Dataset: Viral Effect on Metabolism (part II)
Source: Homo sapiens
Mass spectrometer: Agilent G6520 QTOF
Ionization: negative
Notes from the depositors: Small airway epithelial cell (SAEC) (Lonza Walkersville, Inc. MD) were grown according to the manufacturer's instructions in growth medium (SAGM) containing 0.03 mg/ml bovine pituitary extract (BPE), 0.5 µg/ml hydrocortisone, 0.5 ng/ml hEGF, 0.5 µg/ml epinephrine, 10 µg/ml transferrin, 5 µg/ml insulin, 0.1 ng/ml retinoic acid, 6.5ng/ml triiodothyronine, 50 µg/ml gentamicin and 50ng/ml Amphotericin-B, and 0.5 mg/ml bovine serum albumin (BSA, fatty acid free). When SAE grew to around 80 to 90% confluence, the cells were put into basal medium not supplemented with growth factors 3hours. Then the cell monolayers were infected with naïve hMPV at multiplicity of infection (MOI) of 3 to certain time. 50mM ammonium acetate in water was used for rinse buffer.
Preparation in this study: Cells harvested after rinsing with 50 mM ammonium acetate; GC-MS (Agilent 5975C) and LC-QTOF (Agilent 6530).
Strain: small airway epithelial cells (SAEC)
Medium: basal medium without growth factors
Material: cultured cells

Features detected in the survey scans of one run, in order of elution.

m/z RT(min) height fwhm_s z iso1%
375.179 19.89 1.2e3 133 - -
257.926 19.92 1.1e3 11 - -
132.996 19.92 1.1e3 19 - -
247.055 19.94 3.2e3 10 - -
249.023 19.95 2.4e3 17 - -
371.538 19.95 1.8e3 10 - -
744.082 19.95 1.8e3 12 1 37
186.975 19.95 1.5e3 14 - -
526.923 19.95 1.3e3 12 - -
625.398 19.95 1.0e3 22 - -
402.994 19.97 3.0e3 12 - -
419.276 19.97 1.2e3 35 - -
116.072 19.97 1.2e3 87 - -
520.917 19.99 2.2e3 10 - -
542.899 19.99 1.4e3 9 - -
474.280 19.99 1.0e3 43 - -
312.987 20.00 1.1e3 57 - -
167.027 20.02 1.4e3 9 - -
291.214 20.04 1.0e3 76 - -
167.024 20.05 2.0e3 142 - -
134.970 20.10 1.3e3 12 - -
263.977 20.10 1.1e3 17 - -
516.972 20.14 2.8e3 19 2 41
392.904 20.14 2.4e3 24 - -
208.935 20.14 1.7e3 24 - -
408.010 20.14 1.4e3 30 - -
545.943 20.14 1.3e3 26 1 56
932.284 20.14 1.1e3 27 - -
134.047 20.15 3.2e3 23 - -
346.055 20.15 2.6e3 24 1 19
521.004 20.15 1.2e3 22 - -
447.998 20.17 2.2e3 29 - -
547.944 20.17 1.7e3 20 - -
264.473 20.17 1.1e3 13 - -
623.944 20.19 1.8e3 25 - -
186.978 20.19 1.4e3 8 - -
423.279 20.19 1.4e3 10 - -
625.939 20.19 1.2e3 17 - -
661.901 20.19 1.2e3 22 - -
588.971 20.19 1.1e3 17 - -
214.917 20.19 1.1e3 22 - -
158.926 20.20 2.2e3 29 - -
311.469 20.20 1.0e3 13 - -
645.924 20.22 1.4e3 23 - -
134.968 20.22 1.2e3 14 - -
544.945 20.24 1.6e3 26 - -
248.972 20.25 2.1e3 34 - -
516.020 20.25 1.2e3 25 - -
123.034 20.25 1.2e3 41 - -
427.024 20.27 1.9e3 26 - -
760.194 20.27 1.6e3 25 - -
249.022 20.30 2.0e3 11 - -
237.090 20.30 1.1e3 45 - -
365.236 20.35 1.2e3 25 - -
448.266 20.35 1.2e3 9 - -
409.279 20.37 1.3e3 117 - -
271.029 20.37 1.2e3 6 - -
489.271 20.39 1.0e3 6 - -
463.287 20.42 1.4e3 16 - -
176.981 20.42 1.1e3 27 - -
310.901 20.44 1.5e3 97 - -
198.953 20.44 1.2e3 20 - -
461.289 20.49 1.6e3 105 - -
196.994 20.49 1.4e3 116 - -
210.916 20.50 2.3e3 19 - -
271.028 20.50 1.5e3 6 - -
345.010 20.52 1.0e3 18 - -
337.230 20.54 1.1e3 7 - -
489.279 20.55 1.5e3 13 - -
188.937 20.55 1.3e3 67 - -
432.269 20.55 1.2e3 8 - -
186.976 20.57 1.9e3 15 - -
583.343 20.59 1.2e3 56 - -
210.919 20.60 2.4e3 6 - -
423.275 20.60 1.8e3 101 1 36
325.021 20.60 1.5e3 61 - -
463.293 20.60 1.4e3 30 - -
609.352 20.62 1.5e3 137 - -
156.948 20.64 2.9e3 121 - -
487.279 20.64 1.2e3 32 - -
448.269 20.65 1.3e3 66 - -
477.332 20.67 1.3e3 27 - -
591.336 20.67 1.3e3 34 - -
275.106 20.67 1.0e3 17 - -
337.897 20.69 1.3e3 49 - -
263.041 20.70 1.1e3 11 - -
271.026 20.74 1.6e3 10 - -
271.031 20.75 1.6e3 15 - -
186.980 20.77 1.7e3 16 - -
477.326 20.77 1.0e3 10 - -
270.881 20.79 1.2e3 49 - -
450.314 20.82 1.8e3 96 - -
234.923 20.82 1.6e3 106 - -
188.942 20.82 1.2e3 11 - -
474.283 20.82 1.0e3 38 - -
241.217 20.82 1.0e3 18 - -
235.181 20.84 1.0e3 105 - -
365.235 20.85 1.4e3 15 - -
214.912 20.85 1.3e3 22 - -
335.901 20.89 1.5e3 69 - -
983.997 20.89 1.3e3 155 - -
375.179 20.90 1.0e3 51 - -
337.895 20.93 1.2e3 9 - -
214.916 20.93 1.1e3 17 - -
463.288 20.98 1.9e3 38 - -
499.271 20.98 1.0e3 32 - -
123.034 21.00 1.3e3 106 - -
259.921 21.02 1.2e3 80 - -
186.976 21.10 2.1e3 24 - -
173.078 21.10 1.2e3 5 - -
263.040 21.10 1.0e3 12 - -
559.937 21.12 1.8e3 16 - -
583.348 21.12 1.2e3 9 - -
442.015 21.13 2.4e3 16 1 21
248.972 21.13 1.9e3 78 - -
205.053 21.13 1.1e3 117 - -
276.222 21.15 2.3e3 212 - -
270.880 21.15 1.4e3 5 - -
565.940 21.17 1.3e3 13 - -
210.920 21.18 2.5e3 7 - -
271.030 21.18 1.3e3 7 - -
581.922 21.18 1.3e3 12 - -
253.072 21.20 1.6e3 6 - -
463.990 21.20 1.2e3 15 - -
419.272 21.22 1.2e3 61 - -
463.281 21.22 1.1e3 8 - -
233.923 21.25 2.0e3 24 - -
293.890 21.25 1.1e3 40 - -
624.404 21.27 1.0e3 94 - -
365.238 21.28 1.2e3 9 - -
475.299 21.28 1.2e3 48 - -
174.059 21.30 2.0e3 20 - -
583.338 21.32 1.3e3 22 - -
263.036 21.32 1.2e3 26 - -
241.217 21.32 1.0e3 23 - -
259.922 21.33 1.2e3 26 - -
294.889 21.33 1.1e3 32 - -
489.276 21.35 1.3e3 12 - -
475.304 21.35 1.1e3 10 - -
253.072 21.37 1.6e3 16 - -
432.265 21.37 1.5e3 104 - -
365.232 21.40 1.3e3 15 - -
270.879 21.40 1.2e3 11 - -
297.029 21.40 1.0e3 54 - -
196.909 21.45 1.2e3 9 - -
459.307 21.48 1.9e3 5 - -
352.857 21.48 1.3e3 27 - -
196.903 21.48 1.1e3 19 - -
330.995 21.50 1.1e3 51 - -
271.080 21.50 1.1e3 76 - -
475.299 21.52 1.2e3 83 - -
123.036 21.52 1.1e3 8 - -
168.965 21.55 1.0e3 42 - -
608.381 21.55 1.0e3 109 - -
358.879 21.58 1.4e3 71 - -
275.105 21.58 1.2e3 101 - -
271.027 21.60 1.7e3 32 - -
347.212 21.60 1.1e3 64 - -
195.032 21.63 1.1e3 7 - -
116.998 21.63 1.1e3 13 - -
463.292 21.67 1.4e3 17 - -
325.021 21.67 1.4e3 26 - -
215.037 21.68 1.1e3 24 - -
489.275 21.70 1.3e3 18 - -
297.202 21.70 1.1e3 57 - -
209.069 21.73 1.8e3 99 - -
463.284 21.73 1.1e3 13 - -
380.897 21.73 1.0e3 7 - -
263.038 21.75 1.6e3 51 - -
591.335 21.75 1.3e3 63 - -
196.996 21.78 1.2e3 5 - -
174.059 21.80 2.0e3 32 - -
254.905 21.80 1.1e3 53 - -
459.311 21.82 1.8e3 52 - -
448.269 21.82 1.3e3 46 - -
365.231 21.82 1.2e3 5 - -
220.889 21.83 1.1e3 24 - -
249.026 21.85 2.2e3 9 - -
288.910 21.85 1.3e3 32 - -
608.378 21.90 1.0e3 14 - -
198.955 21.92 1.7e3 122 - -
423.276 21.92 1.4e3 67 - -
260.917 21.92 1.1e3 63 - -
337.237 21.92 1.0e3 5 - -
253.070 21.95 1.8e3 56 - -
176.977 21.95 1.1e3 10 - -
583.344 21.97 1.0e3 42 - -
380.904 22.02 1.0e3 51 - -
432.264 22.03 1.4e3 165 - -
489.279 22.03 1.1e3 26 - -
325.024 22.03 1.1e3 16 - -
294.894 22.05 1.0e3 11 - -
249.024 22.07 2.7e3 148 - -
461.291 22.07 1.2e3 22 - -
227.201 22.10 1.1e3 95 - -
983.989 22.12 1.0e3 10 - -
196.996 22.13 1.4e3 16 - -
591.339 22.13 1.1e3 17 - -
432.268 22.15 1.2e3 14 - -
380.897 22.17 1.3e3 8 - -
583.337 22.17 1.0e3 27 - -
294.890 22.20 1.3e3 53 - -
241.216 22.20 1.1e3 57 - -
253.067 22.22 1.6e3 11 - -
248.972 22.22 1.3e3 65 - -
214.916 22.23 1.6e3 10 - -
463.292 22.23 1.2e3 13 - -
271.080 22.25 1.2e3 22 - -
780.027 22.25 1.2e3 374 - -
264.952 22.27 2.6e3 10 - -
380.903 22.27 1.3e3 11 - -
330.995 22.30 1.1e3 22 - -
255.025 22.32 1.2e3 70 - -
591.336 22.33 1.2e3 20 - -
297.028 22.33 1.1e3 47 - -
473.278 22.38 1.7e3 29 - -
276.222 22.40 1.5e3 70 - -
293.890 22.40 1.4e3 82 - -
188.939 22.40 1.3e3 45 - -
398.861 22.42 1.3e3 36 - -
195.035 22.43 1.1e3 47 - -
227.203 22.48 1.0e3 21 - -
983.996 22.50 2.2e3 10 - -
253.217 22.52 1.0e3 77 - -
288.910 22.53 1.4e3 37 - -
253.068 22.55 1.8e3 8 - -
263.036 22.57 1.5e3 14 - -
275.105 22.57 1.2e3 32 - -
168.965 22.57 1.2e3 49 - -
234.047 22.62 1.0e3 16 - -
609.351 22.67 1.3e3 145 - -
463.289 22.70 1.2e3 30 - -
216.921 22.70 1.0e3 13 - -
271.028 22.72 2.0e3 79 - -
288.911 22.72 1.8e3 38 - -
297.201 22.72 1.0e3 72 - -
418.251 22.72 1.0e3 95 - -
288.915 22.75 1.5e3 19 - -
518.848 22.75 1.3e3 51 - -
304.169 22.75 1.1e3 128 - -
345.013 22.77 1.2e3 47 - -
271.079 22.77 1.1e3 6 - -
168.962 22.77 1.0e3 10 - -
209.068 22.78 1.9e3 14 - -
263.038 22.80 1.4e3 14 - -
188.936 22.80 1.1e3 9 - -
591.334 22.80 1.0e3 37 - -
253.071 22.87 2.0e3 20 - -
312.986 22.87 1.8e3 72 1 28
214.914 22.88 1.9e3 99 - -
270.881 22.88 1.8e3 124 - -
195.033 22.90 1.2e3 18 - -
582.373 22.90 1.1e3 5 - -
176.978 22.92 1.2e3 19 - -
198.956 22.97 1.5e3 67 - -
448.267 22.98 1.2e3 152 - -
176.980 23.00 1.1e3 13 - -
489.280 23.00 1.0e3 12 - -
263.041 23.02 1.3e3 31 - -
209.069 23.03 2.0e3 58 - -
171.138 23.03 1.5e3 100 - -
517.848 23.13 1.0e3 19 - -
249.024 23.17 2.3e3 59 - -
176.979 23.17 1.0e3 14 - -
132.936 23.20 2.8e3 584 - -
347.212 23.20 1.2e3 56 - -
248.973 23.23 1.1e3 25 - -
191.020 23.25 1.1e3 77 - -
500.838 23.25 1.0e3 54 - -
345.013 23.30 1.3e3 42 1 31
195.033 23.30 1.3e3 44 - -
337.234 23.30 1.1e3 52 - -
234.047 23.32 1.0e3 19 - -
253.072 23.33 2.0e3 10 - -
196.992 23.33 1.2e3 5 - -
167.024 23.33 1.0e3 44 - -
461.289 23.35 1.1e3 36 - -
325.019 23.35 1.1e3 10 - -
255.027 23.38 1.4e3 15 - -
275.106 23.42 1.1e3 27 - -
370.868 23.43 2.1e3 58 - -
591.331 23.43 1.1e3 16 - -
288.913 23.45 1.8e3 8 - -
450.311 23.45 1.0e3 50 - -
380.902 23.52 1.5e3 157 - -
288.909 23.53 1.9e3 18 - -
358.879 23.55 2.2e3 271 - -
253.070 23.55 1.8e3 11 - -
448.985 23.58 1.0e3 121 - -
365.240 23.58 1.0e3 14 - -
440.871 23.60 2.8e3 258 - -
271.029 23.62 2.2e3 34 - -
500.838 23.62 1.1e3 63 - -
263.038 23.63 1.5e3 62 - -
983.999 23.63 1.4e3 24 - -
215.035 23.65 1.0e3 64 - -
176.930 23.67 2.4e3 126 - -
312.901 23.67 1.0e3 40 - -
591.334 23.68 1.3e3 35 - -
274.881 23.73 2.1e3 95 - -
253.071 23.73 2.1e3 14 - -
196.994 23.75 1.7e3 45 - -
276.223 23.75 1.2e3 27 - -
439.875 23.77 1.6e3 120 - -
706.991 23.80 1.1e3 25 - -
435.286 23.82 1.7e3 45 - -
476.838 23.82 1.3e3 68 - -
312.904 23.82 1.0e3 9 - -
461.289 23.83 1.0e3 47 - -
1041.041 23.85 1.9e3 5 - -
254.905 23.85 1.7e3 95 - -
253.216 23.85 1.7e3 10 - -
227.201 23.85 1.4e3 49 - -
691.973 23.85 1.3e3 10 - -
281.249 23.85 1.1e3 8 - -
241.217 23.85 1.1e3 66 - -
318.887 23.87 1.6e3 96 - -
1062.018 23.87 1.3e3 382 - -
414.873 23.88 2.4e3 76 - -
256.239 23.88 2.2e3 14 - -
255.023 23.88 1.3e3 18 - -
337.235 23.88 1.2e3 140 - -
202.053 23.90 1.3e3 80 - -
198.953 23.98 1.6e3 23 - -
288.912 24.00 1.9e3 36 - -
441.871 24.00 1.2e3 70 - -
176.977 24.02 1.3e3 41 - -
116.999 24.02 1.1e3 17 - -
288.909 24.07 1.9e3 13 - -
98.952 24.08 1.8e3 294 - -
255.024 24.10 1.3e3 37 - -
338.896 24.12 3.2e3 251 - -
249.022 24.12 2.3e3 13 - -
297.028 24.15 1.2e3 142 - -
414.874 24.17 2.1e3 6 - -
286.047 24.18 1.1e3 50 - -
198.955 24.20 1.3e3 17 - -
132.998 24.22 1.0e3 13 - -
339.033 24.22 1.0e3 23 - -
253.071 24.25 2.0e3 10 - -
276.221 24.27 1.2e3 62 - -
461.293 24.28 1.0e3 17 - -
397.864 24.30 2.5e3 219 - -
196.903 24.30 1.4e3 17 - -
364.237 24.30 1.0e3 105 - -
578.814 24.32 1.3e3 204 - -
168.964 24.33 1.6e3 251 - -
121.130 24.33 1.5e3 74 - -
132.996 24.33 1.2e3 32 - -
254.907 24.35 1.7e3 16 - -
196.993 24.35 1.1e3 6 - -
215.036 24.35 1.1e3 31 - -
192.903 24.37 2.8e3 286 - -
398.863 24.38 2.2e3 229 - -
345.013 24.38 1.4e3 69 1 34
263.038 24.40 1.4e3 52 - -
155.060 24.40 1.3e3 74 - -
176.977 24.42 1.1e3 56 - -
364.889 24.43 1.1e3 113 - -
249.024 24.47 2.4e3 40 - -
475.841 24.47 1.8e3 203 - -
435.285 24.47 1.4e3 26 - -
275.105 24.47 1.4e3 74 - -
195.033 24.47 1.3e3 55 - -
473.844 24.47 1.3e3 143 - -
196.991 24.47 1.2e3 8 - -
254.904 24.48 1.4e3 19 - -
354.854 24.48 1.3e3 75 - -
176.980 24.48 1.1e3 8 - -
356.994 24.50 2.5e3 280 - -
202.052 24.50 1.1e3 10 - -
318.888 24.52 1.6e3 116 - -
198.955 24.53 1.5e3 36 - -
473.281 24.55 1.5e3 20 - -
461.287 24.55 1.2e3 68 - -
476.840 24.57 1.3e3 38 - -
270.934 24.57 1.0e3 9 - -
196.909 24.60 1.4e3 16 - -
476.328 24.60 1.2e3 8 - -
195.036 24.62 1.0e3 10 - -
339.030 24.63 1.0e3 32 - -
312.900 24.67 1.3e3 153 - -
414.872 24.70 2.3e3 138 - -
450.313 24.70 1.3e3 28 - -
196.904 24.72 1.2e3 14 - -
475.300 24.72 1.0e3 33 - -
196.994 24.73 1.5e3 45 - -
255.023 24.75 1.4e3 29 - -
271.080 24.82 1.7e3 63 - -
434.970 24.85 1.7e3 223 - -
248.972 24.85 1.4e3 117 - -
116.998 24.85 1.2e3 20 - -
304.169 24.85 1.0e3 134 - -
204.915 24.85 1.0e3 4 - -
435.287 24.87 1.3e3 6 - -
365.251 24.88 1.0e3 9 - -
155.060 24.90 1.2e3 32 - -
591.336 24.90 1.2e3 136 - -
253.069 24.93 2.2e3 90 - -
215.035 24.93 1.2e3 53 - -
